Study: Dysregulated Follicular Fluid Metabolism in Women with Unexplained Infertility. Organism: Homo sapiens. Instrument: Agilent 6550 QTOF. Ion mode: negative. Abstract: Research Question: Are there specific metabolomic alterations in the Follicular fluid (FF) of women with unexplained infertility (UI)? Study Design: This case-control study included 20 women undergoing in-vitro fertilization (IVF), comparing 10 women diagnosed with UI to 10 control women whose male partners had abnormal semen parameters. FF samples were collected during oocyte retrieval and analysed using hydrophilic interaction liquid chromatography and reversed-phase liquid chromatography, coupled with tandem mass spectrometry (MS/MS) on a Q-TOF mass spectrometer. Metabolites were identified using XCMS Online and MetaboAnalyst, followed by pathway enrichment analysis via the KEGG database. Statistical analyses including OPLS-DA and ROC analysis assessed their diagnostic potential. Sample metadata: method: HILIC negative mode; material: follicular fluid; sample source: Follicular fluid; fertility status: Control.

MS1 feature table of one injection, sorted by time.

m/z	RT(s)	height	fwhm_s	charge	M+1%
611.0093	310	1.2e3	35	-	-
700.0218	310	1.2e3	35	-	-
684.0185	310	1.2e3	44	-	-
652.0180	310	1.1e3	23	-	-
508.0449	312	1.8e3	38	2	64
935.0301	312	1.7e3	125	-	-
711.0191	312	1.7e3	71	1	71
701.0179	312	1.6e3	84	1	67
689.0155	312	1.5e3	143	-	-
671.0201	312	1.5e3	26	1	67
854.0303	312	1.5e3	74	-	-
663.0097	312	1.5e3	28	-	-
727.0156	312	1.5e3	154	-	-
679.0196	312	1.5e3	26	1	70
764.0277	312	1.4e3	44	-	-
866.0378	312	1.4e3	43	-	-
641.0081	312	1.4e3	76	-	-
972.0359	312	1.3e3	47	-	-
643.0141	312	1.3e3	41	-	-
657.0138	312	1.3e3	39	-	-
645.0179	312	1.3e3	32	-	-
800.0328	312	1.2e3	34	-	-
784.0276	312	1.2e3	60	-	-
577.0093	312	1.1e3	36	-	-
664.0185	312	1.1e3	45	-	-
660.0145	312	1.0e3	38	-	-
559.0057	312	1.0e3	26	-	-
551.0062	312	9.8e2	18	-	-
809.0239	313	1.8e3	74	-	-
775.0218	313	1.6e3	131	-	-
856.0321	313	1.5e3	74	-	-
987.0437	313	1.5e3	26	-	-
880.0382	313	1.4e3	48	-	-
898.0355	313	1.4e3	47	-	-
691.0133	313	1.4e3	98	-	-
653.0131	313	1.3e3	129	-	-
595.0070	313	1.3e3	66	-	-
950.0388	313	1.3e3	66	-	-
768.0245	313	1.3e3	46	-	-
824.0309	313	1.3e3	41	-	-
910.0413	313	1.3e3	23	-	-
806.0372	313	1.3e3	29	-	-
900.0423	313	1.3e3	26	-	-
794.0294	313	1.2e3	71	-	-
932.0403	313	1.2e3	47	-	-
914.0468	313	1.2e3	10	-	-
890.0346	313	1.2e3	52	-	-
722.0274	313	1.2e3	38	-	-
974.0457	313	1.1e3	20	-	-
513.0058	313	1.0e3	21	-	-
573.0026	313	9.7e2	33	-	-
742.5345	316	2.0e3	19	-	-
330.9763	316	1.9e3	24	-	-
759.0254	316	1.8e3	58	1	67
723.0183	316	1.6e3	77	1	63
153.8649	316	1.5e3	26	-	-
825.0319	316	1.5e3	29	1	78
747.0252	316	1.5e3	32	-	-
709.0274	316	1.4e3	17	-	-
693.0154	316	1.4e3	130	-	-
765.0276	316	1.4e3	26	-	-
609.0143	316	1.3e3	36	-	-
874.0327	316	1.3e3	79	-	-
665.0241	316	1.3e3	24	-	-
603.0112	316	1.2e3	64	-	-
934.0432	316	1.2e3	22	-	-
625.0102	316	1.2e3	141	-	-
714.0234	316	1.2e3	48	-	-
704.0184	316	1.2e3	43	-	-
744.0257	316	1.2e3	46	-	-
748.0296	316	1.2e3	54	-	-
198.8036	316	1.2e3	31	-	-
575.0100	316	1.1e3	43	-	-
710.0226	316	1.1e3	48	-	-
694.0275	316	1.0e3	27	-	-
827.0337	319	1.7e3	20	-	-
695.0185	319	1.7e3	76	-	-
763.0328	319	1.6e3	13	-	-
130.9898	319	1.6e3	23	-	-
817.0351	319	1.5e3	24	-	-
699.0203	319	1.5e3	32	-	-
657.0184	319	1.5e3	22	-	-
697.0240	319	1.5e3	26	-	-
605.0132	319	1.5e3	19	-	-
803.0329	319	1.4e3	21	-	-
757.0269	319	1.4e3	22	-	-
715.0240	319	1.4e3	36	-	-
635.0169	319	1.4e3	16	-	-
971.0473	319	1.3e3	19	1	80
777.0313	319	1.3e3	24	-	-
832.0295	319	1.3e3	76	-	-
629.0135	319	1.3e3	44	-	-
647.0164	319	1.2e3	60	-	-
968.0458	319	1.2e3	29	-	-
637.0206	319	1.2e3	20	-	-
930.0475	319	1.2e3	24	-	-
617.0090	319	1.2e3	60	-	-
894.0396	319	1.2e3	37	-	-
639.0154	319	1.2e3	84	-	-
633.0126	319	1.2e3	74	-	-
158.8428	319	1.1e3	26	-	-
675.0211	319	1.1e3	20	-	-
571.0069	319	1.1e3	46	-	-
745.0289	322	1.7e3	24	-	-
687.0195	322	1.4e3	10	-	-
754.0281	322	1.4e3	46	-	-
685.0227	322	1.4e3	32	-	-
659.0119	322	1.3e3	108	-	-
746.0231	322	1.3e3	28	-	-
904.0359	322	1.3e3	84	-	-
782.0338	322	1.3e3	19	-	-
690.0190	322	1.3e3	44	-	-
862.0420	322	1.3e3	30	-	-
716.0298	322	1.3e3	26	-	-
812.0360	322	1.2e3	26	-	-
597.0092	322	1.2e3	22	-	-
557.0123	322	1.2e3	18	-	-
730.0226	322	1.2e3	50	-	-
952.0492	322	1.1e3	19	-	-
567.0051	322	1.0e3	28	-	-
666.0265	322	1.0e3	27	-	-
644.0154	322	9.3e2	27	-	-
719.0260	324	1.5e3	24	1	73
683.0161	324	1.5e3	66	-	-
885.0385	324	1.5e3	19	-	-
425.0855	324	1.4e3	26	-	-
883.0398	324	1.4e3	19	-	-
649.0184	324	1.4e3	21	-	-
792.0352	324	1.3e3	19	-	-
631.0182	324	1.3e3	19	-	-
607.0108	324	1.2e3	49	-	-
587.0127	324	1.2e3	22	-	-
836.0236	324	1.1e3	21	-	-
561.0090	324	1.1e3	21	-	-
577.3574	324	9.2e2	16	-	-
632.0130	324	8.7e2	28	-	-
943.4986	326	2.0e3	13	-	-
927.0415	326	1.6e3	22	-	-
727.0263	326	1.5e3	19	-	-
651.0164	326	1.4e3	74	-	-
661.0132	326	1.4e3	80	1	67
796.0300	326	1.3e3	76	-	-
326.0232	326	1.3e3	36	-	-
613.0141	326	1.2e3	19	-	-
738.0288	326	1.2e3	24	-	-
354.0550	326	1.2e3	15	-	-
770.0261	326	1.2e3	54	-	-
758.0333	326	1.2e3	17	-	-
752.0338	326	1.0e3	16	-	-
648.0208	326	9.3e2	20	-	-
646.0198	326	8.9e2	21	-	-
699.4884	329	1.5e3	21	-	-
844.0330	329	1.4e3	69	-	-
372.0347	329	1.1e3	20	-	-
429.2604	329	1.1e3	13	-	-
193.0491	332	1.6e3	32	-	-
137.0295	332	1.4e3	12	-	-
171.0156	332	9.6e2	41	-	-
296.8845	337	1.2e3	21	-	-
568.8297	337	5.7e2	18	-	-
646.8457	341	1.8e3	16	-	-
376.8968	341	1.7e3	17	-	-
126.9015	341	1.7e3	14	-	-
170.9401	341	1.7e3	20	-	-
714.8318	341	1.4e3	14	-	-
512.8710	341	1.3e3	16	-	-
860.8332	341	1.1e3	11	-	-
580.8577	341	1.1e3	11	-	-
782.8181	341	9.2e2	14	-	-
364.8706	341	8.4e2	20	-	-
298.8820	341	7.9e2	16	-	-
609.5457	341	6.6e2	13	-	-
817.0101	341	5.6e2	18	-	-
502.8408	341	4.7e2	14	-	-
792.8481	343	1.6e3	11	-	-
444.8836	343	1.2e3	18	-	-
648.8442	343	7.3e2	11	-	-
432.8576	343	5.7e2	13	-	-
935.0178	343	5.3e2	11	-	-
636.8156	343	5.3e2	14	-	-
366.8681	343	4.5e2	15	-	-
434.8557	343	4.4e2	11	-	-
891.0108	344	4.9e2	12	-	-
772.9962	344	4.2e2	14	-	-
798.0259	346	5.9e2	16	-	-
209.0742	346	5.2e2	11	-	-
516.2851	347	1.1e3	7	-	-
785.0105	347	5.9e2	14	-	-
803.0129	347	5.8e2	8	-	-
881.0111	351	5.9e2	11	-	-
775.0089	351	5.7e2	12	-	-
980.0122	351	5.1e2	12	-	-
657.0096	351	4.5e2	12	-	-
491.2505	352	9.0e2	8	-	-
719.0105	352	6.7e2	19	-	-
755.0123	352	6.3e2	20	-	-
843.0163	352	5.9e2	12	-	-
809.0115	352	5.7e2	15	-	-
874.0109	352	4.8e2	13	-	-
932.0153	352	4.4e2	9	-	-
136.8593	353	7.2e2	10	-	-
900.0415	353	5.9e2	15	-	-
807.0214	353	5.8e2	5	-	-
907.0246	353	5.5e2	13	-	-
938.0293	353	5.5e2	21	-	-
848.0175	353	5.5e2	9	-	-
852.0139	353	4.4e2	17	-	-
972.0171	355	4.6e2	13	-	-
634.0140	355	4.4e2	9	-	-
659.3843	356	1.7e3	14	1	44
465.2415	356	1.4e3	13	-	-
198.0698	356	1.2e3	10	-	-
951.0281	356	6.8e2	20	1	89
562.2868	356	6.8e2	4	-	-
919.0319	356	6.4e2	7	-	-
694.0218	356	6.4e2	27	-	-
661.0041	356	6.4e2	16	-	-
716.0339	356	5.8e2	10	-	-
834.0240	356	5.8e2	12	-	-
654.0095	356	5.6e2	17	-	-
850.0321	356	5.5e2	12	-	-
894.0190	356	5.3e2	5	-	-
609.5448	357	9.3e2	4	-	-
119.0147	357	9.3e2	13	-	-
263.1012	357	9.2e2	9	-	-
116.9256	357	8.9e2	16	-	-
362.1317	357	8.0e2	9	-	-
581.5178	357	7.7e2	30	-	-
220.0590	357	7.5e2	8	-	-
398.0171	357	7.3e2	16	-	-
962.0234	357	7.0e2	24	-	-
737.0112	357	6.3e2	12	-	-
824.0239	357	5.8e2	17	-	-
838.0241	357	5.3e2	15	-	-
655.0086	357	5.1e2	12	-	-
259.1071	357	5.0e2	4	-	-
193.0494	358	1.9e3	14	-	-
457.2274	358	1.6e3	6	-	-
427.2794	358	9.8e2	7	-	-
174.0550	358	9.4e2	7	-	-
429.2590	358	7.6e2	9	-	-
137.0265	358	7.2e2	25	-	-
927.0313	358	7.2e2	15	-	-
975.0262	358	6.9e2	20	-	-
863.0186	358	6.7e2	12	-	-
883.0144	358	6.2e2	7	-	-
208.0678	358	6.1e2	6	-	-
957.0173	358	5.9e2	22	-	-
635.0208	358	5.3e2	4	-	-
291.0953	359	1.4e3	14	-	-
197.0012	359	1.1e3	15	-	-
137.0300	359	9.2e2	21	-	-
455.3112	359	8.4e2	9	-	-
739.0176	359	7.6e2	9	-	-
978.0230	359	6.6e2	8	-	-
457.2904	359	5.7e2	7	-	-
890.0179	359	5.5e2	20	-	-
667.0305	359	5.2e2	11	-	-
577.3456	359	4.7e2	10	-	-
419.1462	361	1.2e3	32	-	-
734.0177	361	7.8e2	12	-	-
152.0319	361	6.0e2	18	-	-
433.2283	362	1.4e3	6	-	-
115.0172	362	1.1e3	15	-	-
187.0936	362	1.1e3	43	-	-
195.0465	362	9.1e2	8	-	-
895.0291	362	8.4e2	11	-	-
331.0975	362	7.9e2	16	-	-
786.0198	362	6.3e2	24	-	-
745.0153	362	6.2e2	11	-	-
418.1003	364	1.4e3	8	-	-
910.0281	364	1.0e3	20	-	-
754.0293	364	9.5e2	22	-	-
926.0429	364	9.4e2	22	-	-
979.0352	364	9.4e2	18	1	92
978.0503	364	7.8e2	20	-	-
744.0287	364	7.0e2	21	-	-
927.0391	366	1.3e3	23	-	-
993.0430	366	1.2e3	24	-	-
915.0323	366	1.2e3	36	1	73
929.0354	366	1.1e3	25	-	-
905.0364	366	1.1e3	29	-	-
853.0292	366	1.1e3	32	1	85
985.0345	366	1.1e3	31	-	-
943.0393	366	1.1e3	21	1	64
987.0392	366	1.1e3	34	1	79
949.0340	366	1.0e3	33	1	95
931.0399	366	1.0e3	32	-	-
821.0314	366	1.0e3	29	1	80
768.0277	366	1.0e3	30	-	-
792.0307	366	1.0e3	22	-	-
911.0392	366	1.0e3	36	-	-
826.0335	366	1.0e3	34	-	-
869.0343	366	9.9e2	30	1	87
907.0313	366	9.9e2	27	-	-
802.0321	366	9.9e2	18	2	72
809.0280	366	9.8e2	15	-	-
953.0421	366	9.7e2	35	-	-
702.0316	366	9.6e2	18	-	-
896.0366	366	9.6e2	22	-	-
831.0236	366	9.5e2	20	-	-
843.0230	366	9.5e2	12	1	66
955.0326	366	9.5e2	38	-	-
991.0450	366	9.3e2	26	-	-
231.0822	366	9.1e2	16	-	-
775.0231	366	9.1e2	10	-	-
735.0249	366	9.0e2	40	1	72
842.0259	366	9.0e2	19	-	-
996.0514	366	8.9e2	25	-	-
791.0349	366	8.8e2	18	-	-
655.0168	366	8.7e2	25	-	-
717.0265	366	8.5e2	16	-	-
731.0267	366	8.4e2	23	-	-
743.0183	366	8.3e2	49	-	-
913.0304	366	8.3e2	34	-	-
667.0195	366	8.3e2	21	-	-
651.0245	366	8.1e2	11	-	-
739.0244	366	8.1e2	33	-	-
675.0184	366	7.6e2	35	-	-
629.0182	366	7.3e2	20	-	-
798.0353	366	7.3e2	19	-	-
728.0252	366	6.4e2	18	-	-
636.0178	366	6.1e2	15	-	-
113.0210	370	1.3e3	24	-	-
975.0375	370	1.3e3	25	-	-
885.0360	370	1.2e3	24	1	77
283.0222	370	1.2e3	18	-	-
906.0390	370	1.1e3	16	-	-
875.0326	370	1.1e3	34	1	76
873.0321	370	1.1e3	26	-	-
903.0336	370	1.1e3	25	-	-
959.0446	370	1.1e3	23	1	75
892.0409	370	1.1e3	20	-	-
633.1162	370	1.1e3	25	-	-
924.0398	370	1.1e3	21	-	-
957.0295	370	1.1e3	44	1	86
849.0318	370	1.1e3	22	1	84
933.0295	370	1.1e3	31	1	82
819.0231	370	1.1e3	43	-	-
977.0262	370	1.0e3	40	-	-
922.0314	370	1.0e3	24	-	-
965.0346	370	1.0e3	35	1	85
807.0275	370	9.9e2	25	-	-
721.0207	370	9.9e2	39	-	-
837.0235	370	9.7e2	27	-	-
781.0320	370	9.5e2	26	-	-
856.0318	370	9.5e2	29	-	-
992.0388	370	9.5e2	28	-	-
827.0281	370	9.4e2	27	-	-
733.0166	370	9.4e2	24	-	-
713.0225	370	9.3e2	22	1	67
765.0212	370	9.3e2	40	-	-
779.0250	370	9.2e2	38	-	-
808.0312	370	9.0e2	18	-	-
245.0898	370	9.0e2	19	-	-
946.0340	370	8.9e2	21	-	-
806.0211	370	8.7e2	18	-	-
934.0288	370	8.7e2	13	-	-
880.0367	370	8.5e2	18	-	-
753.0232	370	8.4e2	21	-	-
752.0271	370	8.3e2	26	-	-
836.0301	370	8.2e2	29	-	-
773.0291	370	8.1e2	23	-	-
673.0154	370	7.9e2	25	-	-
318.9965	370	7.9e2	25	-	-
964.0378	370	7.6e2	23	-	-
637.0162	370	7.3e2	12	-	-
698.0209	370	7.3e2	15	-	-
730.0319	370	7.2e2	22	-	-
984.0380	370	7.2e2	29	-	-
689.0134	370	7.0e2	21	-	-
818.0125	370	6.8e2	26	-	-
687.0181	370	6.7e2	23	-	-
623.0123	370	6.5e2	21	-	-
669.0158	370	6.4e2	18	-	-
897.0328	371	1.4e3	27	-	-
188.9779	371	1.2e3	17	-	-
970.0435	371	1.2e3	23	1	86
997.0435	371	1.2e3	22	1	82
937.0367	371	1.1e3	32	1	88
863.0354	371	1.1e3	12	1	78
817.0288	371	1.0e3	22	-	-
879.0193	371	1.0e3	25	-	-
889.0341	371	1.0e3	27	1	83
859.0298	371	1.0e3	40	-	-
917.0434	371	1.0e3	21	-	-
833.0268	371	1.0e3	33	-	-
130.9898	371	9.9e2	20	-	-
942.0454	371	9.8e2	18	-	-
838.0315	371	9.7e2	13	-	-
837.0383	371	9.7e2	25	-	-
830.0321	371	9.5e2	21	-	-
878.0352	371	9.5e2	13	-	-
858.0349	371	9.5e2	18	-	-
376.0356	371	9.3e2	29	-	-
974.0562	371	9.1e2	22	-	-
801.0131	371	9.1e2	63	-	-
862.0263	371	9.0e2	28	-	-
751.0207	371	8.9e2	31	-	-
627.0166	371	8.9e2	22	-	-
